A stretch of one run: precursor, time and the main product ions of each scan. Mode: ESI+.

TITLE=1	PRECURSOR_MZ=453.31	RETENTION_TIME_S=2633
m/e|rel. int.
209.1651|14
210.1492|4
226.1917|7
336.2285|14
343.3071|2
417.3232|4
435.3334|100

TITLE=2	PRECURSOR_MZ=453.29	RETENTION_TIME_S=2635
m/e|rel. int.
209.1653|13
210.1492|4
226.1918|6
336.2286|13
417.3233|3
435.3336|100

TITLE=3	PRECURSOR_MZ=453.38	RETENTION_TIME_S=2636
m/e|rel. int.
209.1654|12
210.1493|3
226.1919|6
336.2289|12
417.3236|3
435.3339|100

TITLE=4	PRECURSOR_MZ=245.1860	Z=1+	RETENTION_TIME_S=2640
m/e|rel. int.
100.1120|22
117.1386|8
209.1648|100
210.1489|8
227.1754|55
228.1594|2

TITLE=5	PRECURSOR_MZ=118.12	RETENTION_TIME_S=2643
m/e|rel. int.
55.9107|3
58.0465|3
61.0232|3
63.0535|3
65.9441|3
71.0452|3
92.1191|3
100.1120|100
101.1154|61
103.1133|4
106.0295|4

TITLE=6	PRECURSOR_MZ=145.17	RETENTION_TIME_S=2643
m/e|rel. int.
72.0807|9
98.0964|4
100.1121|100
127.0869|2
128.1070|5
128.1434|47

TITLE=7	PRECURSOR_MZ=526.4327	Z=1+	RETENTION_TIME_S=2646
m/e|rel. int.
156.8656|4
208.9805|4
244.3073|4
271.9555|4
272.9511|4
292.2635|5
311.2231|5
328.8618|4
333.8838|5
369.2428|4
372.3558|5
375.7693|5
376.2692|16
412.3715|6
449.9901|5
453.3426|13
454.3473|100
509.0841|6

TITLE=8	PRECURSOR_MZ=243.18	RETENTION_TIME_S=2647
m/e|rel. int.
100.1121|2
123.1169|15
173.1229|11
193.1386|100
207.1492|4
215.1517|19
225.1597|7
226.1438|10

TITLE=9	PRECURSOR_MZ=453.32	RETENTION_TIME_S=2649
m/e|rel. int.
209.1662|13
210.1503|4
226.1928|7
336.2303|14
417.3252|4
435.3357|100

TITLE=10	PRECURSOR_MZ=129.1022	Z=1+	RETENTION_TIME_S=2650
m/e|rel. int.
58.0648|9
65.0690|4
65.9895|5
70.0651|100
75.0553|21
83.9562|5
83.9671|5
86.0840|13
87.0917|34
88.0756|7
97.0760|99
111.0918|19
112.0996|44
118.0958|5
119.0788|5

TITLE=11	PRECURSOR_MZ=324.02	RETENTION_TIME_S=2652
m/e|rel. int.
223.0390|8
251.0339|75
267.0289|2
295.0237|100
305.0276|60
324.0220|96

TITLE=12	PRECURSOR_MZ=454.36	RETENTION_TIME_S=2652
m/e|rel. int.
209.1649|29
210.1489|7
210.1682|3
226.1914|11
326.2802|3
336.2281|21
337.2316|4
417.3225|5
435.3330|100
436.3364|32

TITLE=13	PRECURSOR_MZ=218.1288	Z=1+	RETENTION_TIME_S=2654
m/e|rel. int.
58.0646|5
101.0547|7
101.1156|9
132.0807|6
136.0759|8
145.0497|4
149.0711|3
149.1075|15
155.0703|9
156.0737|13
159.0916|4
160.0758|35
161.0710|7
162.0789|7
174.0845|6
175.0869|9
177.1024|99
199.0966|3
200.0997|8
201.1023|28
203.1057|3
218.1289|100

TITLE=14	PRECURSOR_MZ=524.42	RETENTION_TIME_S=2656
m/e|rel. int.
313.2364|8
327.2519|7
337.2124|13
340.2598|7
354.2392|21
354.2757|6
368.2551|9
422.3260|9
431.3019|19
433.3177|7
440.3363|54
449.3127|100
450.3206|39
451.3283|41
467.3235|19
468.3311|25
469.3392|11
479.0728|7
479.3232|14
496.0861|8
506.1066|19
506.3344|11

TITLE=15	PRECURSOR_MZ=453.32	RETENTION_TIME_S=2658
m/e|rel. int.
209.1663|14
210.1503|4
226.1929|7
336.2303|16
343.3090|2
417.3254|4
435.3358|100

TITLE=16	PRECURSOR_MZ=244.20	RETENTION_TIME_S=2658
m/e|rel. int.
100.1121|10
117.1387|3
123.1169|4
160.0759|4
173.1231|2
193.1386|14
194.1419|2
203.1181|5
209.1650|96
215.1519|3
226.1915|3
227.1185|7
227.1756|100

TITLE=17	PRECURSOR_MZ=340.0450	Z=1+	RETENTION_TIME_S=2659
m/e|rel. int.
101.0550|3
190.9976|3
209.1650|3
210.1491|7
227.1757|2
266.7146|5
275.7202|26
276.2219|7
276.7287|4
295.0244|5
318.2466|4
321.0032|22
322.0061|7
322.0349|82
322.2491|5
330.2466|100
330.7482|43
331.2539|18
331.7559|4

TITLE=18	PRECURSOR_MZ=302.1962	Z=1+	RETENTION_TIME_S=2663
m/e|rel. int.
101.0550|8
103.1309|4
123.1170|91
128.1071|11
145.0497|3
162.0763|17
184.1697|24
202.1076|100
219.1132|4
234.1783|2
241.1437|23
246.1339|13
275.0450|4

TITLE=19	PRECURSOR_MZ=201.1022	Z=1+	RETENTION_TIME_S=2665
m/e|rel. int.
108.0444|100
184.0758|13
201.1024|14

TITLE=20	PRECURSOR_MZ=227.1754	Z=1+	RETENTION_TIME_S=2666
m/e|rel. int.
55.9428|2
58.0646|15
62.9284|2
74.9144|2
101.0549|100
101.1155|3
109.0522|4
111.0902|3
116.0018|3
128.1253|12
142.9355|2
149.9617|3
150.8222|3
156.1746|4
164.1460|4
186.1279|10
210.1490|9
210.1684|65
211.1236|7
211.1720|5

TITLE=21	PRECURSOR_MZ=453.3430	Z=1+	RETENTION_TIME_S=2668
m/e|rel. int.
209.1665|22
210.1505|7
226.1931|12
326.2828|2
335.2470|2
336.2307|22
343.3094|3
417.3261|5
435.3365|100
436.3398|28
453.3470|31

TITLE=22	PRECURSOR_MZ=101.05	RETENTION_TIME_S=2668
m/e|rel. int.
61.0748|14
64.8885|16
67.0223|16
68.0767|18
72.0808|34
74.9468|16
78.0354|14
93.0574|100

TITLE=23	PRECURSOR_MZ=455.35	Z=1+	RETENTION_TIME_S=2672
m/e|rel. int.
209.1650|28
210.1490|8
210.1682|28
211.1522|7
226.1915|9
227.1949|10
327.2840|5
336.2284|10
337.2316|29
338.2341|4
344.3103|2
418.3259|10
436.3363|100
437.3393|19
455.3496|58

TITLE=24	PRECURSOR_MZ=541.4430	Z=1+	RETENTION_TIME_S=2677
m/e|rel. int.
201.1034|38
202.1084|4
341.2449|6
423.3240|4
441.3359|3
453.3464|100
522.9801|5
523.1157|22

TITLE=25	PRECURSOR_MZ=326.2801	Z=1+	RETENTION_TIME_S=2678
m/e|rel. int.
100.1121|5
182.1540|6
182.1905|7
199.2171|7
209.1650|71
210.1490|60
227.1756|29
308.2698|100
309.2537|5
326.2804|4

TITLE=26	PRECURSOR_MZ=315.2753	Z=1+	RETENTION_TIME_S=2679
m/e|rel. int.
79.8792|5
88.9633|6
89.1055|5
101.0547|17
101.1153|15
110.8941|6
119.8773|6
160.1019|7
193.1387|33
215.1519|20
224.0410|6
227.1756|100
230.9408|5
231.1507|10
234.1780|35
234.8884|5
255.2125|8
257.1849|11
268.0248|6
297.0010|6
297.0396|76
302.1965|6

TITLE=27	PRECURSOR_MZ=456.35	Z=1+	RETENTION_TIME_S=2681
m/e|rel. int.
209.1651|17
210.1490|3
210.1683|21
211.1522|6
211.1716|9
212.1554|2
226.1915|6
227.1949|7
228.1984|3
328.2868|3
336.2284|3
337.2319|11
338.2345|18
419.3292|8
435.3334|5
437.3392|100
438.3421|10
456.3523|28

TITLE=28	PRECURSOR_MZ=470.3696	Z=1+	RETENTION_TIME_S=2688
m/e|rel. int.
165.8983|3
174.2110|3
195.1173|3
209.1649|18
210.1488|8
227.1760|6
231.0675|2
244.2022|16
264.3220|3
336.2277|19
337.2126|17
338.7612|2
343.3067|26
344.7214|2
354.2377|9
391.0105|3
426.0324|8
435.3333|36
452.0761|7
452.3594|34
453.3438|100

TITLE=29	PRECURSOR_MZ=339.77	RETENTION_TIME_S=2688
m/e|rel. int.
209.1650|5
210.1490|9
227.1756|2
267.7227|6
276.2359|7
276.7277|4
281.2099|4
281.7018|3
295.0240|3
321.0032|12
322.0063|3
322.0349|47
322.2488|7
330.2470|2
330.7622|100
331.2519|29
331.2681|16
331.7558|9

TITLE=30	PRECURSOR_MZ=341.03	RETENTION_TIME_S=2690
m/e|rel. int.
209.1650|5
210.1490|8
211.1523|3
227.1757|4
268.2242|3
276.7276|11
277.2298|5
281.7115|3
282.2035|2
322.0063|4
322.0348|6
322.2484|4
322.2855|5
322.7505|3
323.0196|5
323.0383|3
323.2516|2
324.9866|9
331.2641|100
331.7540|35
331.7703|12
332.2559|8

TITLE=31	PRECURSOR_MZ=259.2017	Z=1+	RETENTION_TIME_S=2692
m/e|rel. int.
100.1121|15
117.1387|5
209.1649|100
210.1490|15
227.1756|51
242.1752|5

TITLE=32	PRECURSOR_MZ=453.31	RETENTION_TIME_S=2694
m/e|rel. int.
209.1654|17
210.1494|6
226.1919|10
326.2810|2
336.2288|20
343.3076|2
417.3237|5
435.3340|100
436.3375|15

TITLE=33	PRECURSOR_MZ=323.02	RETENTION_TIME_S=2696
m/e|rel. int.
251.0340|16
295.0238|21
304.0240|100
305.0275|21
323.0186|27

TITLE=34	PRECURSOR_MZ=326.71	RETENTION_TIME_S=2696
m/e|rel. int.
100.1121|6
182.1540|7
182.1904|8
192.1382|3
199.2169|10
209.1650|73
210.1490|66
211.1521|5
227.1756|35
261.2065|4
284.1633|4
308.2698|100
309.0394|3
309.2536|6
309.2732|18
317.2386|4
318.1963|12

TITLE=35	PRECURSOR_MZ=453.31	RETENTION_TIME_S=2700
m/e|rel. int.
209.1653|14
210.1493|5
226.1918|8
336.2287|16
343.3074|2
417.3235|4
435.3338|100
436.3376|5

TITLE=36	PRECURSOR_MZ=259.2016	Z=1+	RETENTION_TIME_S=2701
m/e|rel. int.
100.1122|12
117.1387|5
209.1651|100
210.1491|15
210.1683|21
211.1524|3
227.1757|54
228.1791|9
242.1753|5

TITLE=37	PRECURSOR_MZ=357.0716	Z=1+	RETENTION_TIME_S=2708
m/e|rel. int.
209.1654|4
227.1757|8
268.9957|9
283.7174|9
284.2198|6
285.2413|11
285.7429|5
287.0067|5
324.0262|4
325.0246|8
337.2130|4
338.2171|6
338.2458|4
339.0396|5
339.2187|7
339.2520|9
339.2765|4
340.0446|6
347.2494|77
347.7314|4
347.7515|88
348.2570|100

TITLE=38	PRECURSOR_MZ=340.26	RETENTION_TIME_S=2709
m/e|rel. int.
182.1539|2
209.1650|5
210.1489|39
211.1522|4
227.1755|29
228.1595|6
267.7226|5
276.7278|100
277.2294|28
322.0347|3
326.2800|2
331.2540|27
331.7558|10

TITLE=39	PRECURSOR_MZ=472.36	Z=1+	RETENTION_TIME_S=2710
m/e|rel. int.
182.1540|2
209.1649|26
210.1489|23
226.1914|8
227.1754|8
228.1594|5
245.1859|13
325.2962|2
326.2803|3
336.2282|16
337.2121|24
338.2156|2
343.3067|22
344.3103|2
355.2228|6
417.3226|4
435.3332|33
436.3367|4
453.3436|93
454.3469|12
472.3570|100

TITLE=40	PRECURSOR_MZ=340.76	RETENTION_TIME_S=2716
m/e|rel. int.
209.1649|6
210.1489|40
211.1522|4
227.1755|29
228.1595|6
267.7226|4
276.7277|100
277.2294|30
322.0347|3
331.2540|29
331.7557|10

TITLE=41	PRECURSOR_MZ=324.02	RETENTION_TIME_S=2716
m/e|rel. int.
223.0390|8
251.0339|74
267.0289|2
295.0237|100
305.0276|75
324.0220|84

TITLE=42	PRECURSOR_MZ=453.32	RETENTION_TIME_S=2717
m/e|rel. int.
209.1651|15
210.1491|5
226.1916|9
336.2284|18
343.3070|2
417.3231|4
435.3334|100
436.3370|8

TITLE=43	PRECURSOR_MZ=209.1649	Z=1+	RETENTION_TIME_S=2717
m/e|rel. int.
82.0651|4
83.0855|6
84.0808|2
96.0808|5
100.1121|85
110.0601|13
122.0602|3
127.0867|63
139.0867|100
192.1385|5
209.1650|41

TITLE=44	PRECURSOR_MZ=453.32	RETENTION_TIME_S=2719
m/e|rel. int.
209.1663|13
210.1503|4
226.1929|7
336.2303|14
417.3254|4
435.3358|100

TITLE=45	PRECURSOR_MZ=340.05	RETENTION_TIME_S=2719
m/e|rel. int.
209.1649|6
210.1490|30
227.1756|23
228.1594|4
267.7226|4
276.7278|100
321.0031|3
322.0347|9
331.2541|29

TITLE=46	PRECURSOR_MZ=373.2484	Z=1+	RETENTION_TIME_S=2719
m/e|rel. int.
172.1122|8
228.1748|26
245.2013|33
337.2123|36
355.2234|100
373.2486|28

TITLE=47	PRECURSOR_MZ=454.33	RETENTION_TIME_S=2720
m/e|rel. int.
209.1649|35
210.1488|8
210.1681|7
226.1914|12
227.1947|2
326.2803|3
335.2443|2
336.2280|23
337.2315|8
343.3066|2
417.3222|6
418.3257|3
435.3329|100
436.3362|81

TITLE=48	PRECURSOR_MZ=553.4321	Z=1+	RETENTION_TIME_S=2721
m/e|rel. int.
182.1550|4
182.1916|33
199.2182|5
209.1663|7
210.1503|19
212.1658|3
228.1610|4
245.1876|2
291.2450|2
308.2717|9
309.2556|34
327.2661|2
336.2299|2
337.2142|8
407.3768|3
408.3613|27
410.3041|3
425.3878|78
436.3199|4
438.3358|3
535.4255|50
553.4361|100

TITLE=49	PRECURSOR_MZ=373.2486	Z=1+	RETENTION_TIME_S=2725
m/e|rel. int.
172.1121|22
186.1278|4
228.1747|56
245.2012|62
271.1805|2
311.2481|3
337.2122|2
355.2381|90
356.2400|3
373.2486|100

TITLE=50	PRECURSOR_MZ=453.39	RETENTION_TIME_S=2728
m/e|rel. int.
209.1651|11
210.1491|3
226.1916|5
336.2284|11
417.3228|3
435.3333|100

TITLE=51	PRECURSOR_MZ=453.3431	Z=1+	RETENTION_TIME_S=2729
m/e|rel. int.
209.1665|22
210.1505|8
226.1930|11
326.2827|3
335.2469|2
336.2306|21
343.3094|3
417.3259|5
435.3363|100
436.3396|26
453.3469|24

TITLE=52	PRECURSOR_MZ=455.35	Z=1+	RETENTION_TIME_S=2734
m/e|rel. int.
209.1650|29
210.1489|7
210.1682|28
211.1522|8
226.1914|10
227.1948|9
327.2838|5
336.2284|10
337.2316|30
338.2341|3
344.3102|2
418.3259|10
436.3362|100
437.3392|18
455.3496|55

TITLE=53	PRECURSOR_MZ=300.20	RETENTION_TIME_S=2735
m/e|rel. int.
123.1169|3
143.0942|2
159.0653|3
184.1332|3
193.1386|28
202.1075|6
216.1231|11
230.1388|11
234.1777|12
241.1913|3
250.1544|100
272.1676|16

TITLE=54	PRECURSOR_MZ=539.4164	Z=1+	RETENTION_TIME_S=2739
m/e|rel. int.
168.1760|14
209.1666|14
210.1505|26
227.1772|6
228.1612|6
294.2563|8
295.2402|20
336.2307|10
337.2147|17
343.3094|7
394.3459|12
411.3724|57
412.3758|12
435.3365|11
453.3472|30
454.3505|5
471.3576|64
472.3609|15
503.3994|6
521.4103|27
522.4138|7
539.4207|100

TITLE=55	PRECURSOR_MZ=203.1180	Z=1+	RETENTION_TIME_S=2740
m/e|rel. int.
108.0444|8
109.0477|9
134.0965|4
144.0808|2
145.0496|3
145.0648|3
146.0840|8
147.0680|15
161.1073|8
162.0915|100
162.1439|3
203.1180|45

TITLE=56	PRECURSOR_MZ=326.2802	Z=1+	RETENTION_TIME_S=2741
m/e|rel. int.
100.1121|6
182.1540|9
182.1904|5
192.1385|2
199.2170|6
209.1650|90
210.1490|75
226.1915|2
227.1756|35
280.0322|2
281.0345|2
298.0317|2
308.0393|4
308.2697|100
309.2538|4
326.2803|4

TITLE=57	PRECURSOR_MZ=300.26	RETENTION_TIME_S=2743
m/e|rel. int.
123.1169|3
143.0942|2
159.0653|3
184.1334|3
193.1386|38
202.1075|6
216.1231|13
227.1756|2
230.1387|10
234.1777|15
241.1912|2
250.1544|100
272.1676|17

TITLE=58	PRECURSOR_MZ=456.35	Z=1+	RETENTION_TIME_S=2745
m/e|rel. int.
209.1651|17
210.1490|3
210.1683|22
211.1523|5
211.1716|9
212.1554|3
226.1915|6
227.1949|7
228.1984|3
328.2868|3
336.2283|3
337.2319|11
338.2345|19
419.3290|8
435.3334|5
437.3392|100
438.3422|10
456.3523|35

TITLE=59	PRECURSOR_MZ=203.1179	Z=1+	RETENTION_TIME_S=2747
m/e|rel. int.
134.0602|2
134.0965|4
145.0649|4
147.0680|15
162.0914|100
203.1181|29

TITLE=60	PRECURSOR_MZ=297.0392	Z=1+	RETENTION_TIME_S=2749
m/e|rel. int.
105.0335|10
175.0026|100
253.0497|9
279.0289|88

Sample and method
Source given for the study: environmental samples
Acquired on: LTQ Orbitrap Velos Pro
Sample: treatment: DBNPA biocide; material: stream water; health: hydraulic fracturing unimpacted; setting: East Elk stream; time: day 0; microcosm type: biotic
Study: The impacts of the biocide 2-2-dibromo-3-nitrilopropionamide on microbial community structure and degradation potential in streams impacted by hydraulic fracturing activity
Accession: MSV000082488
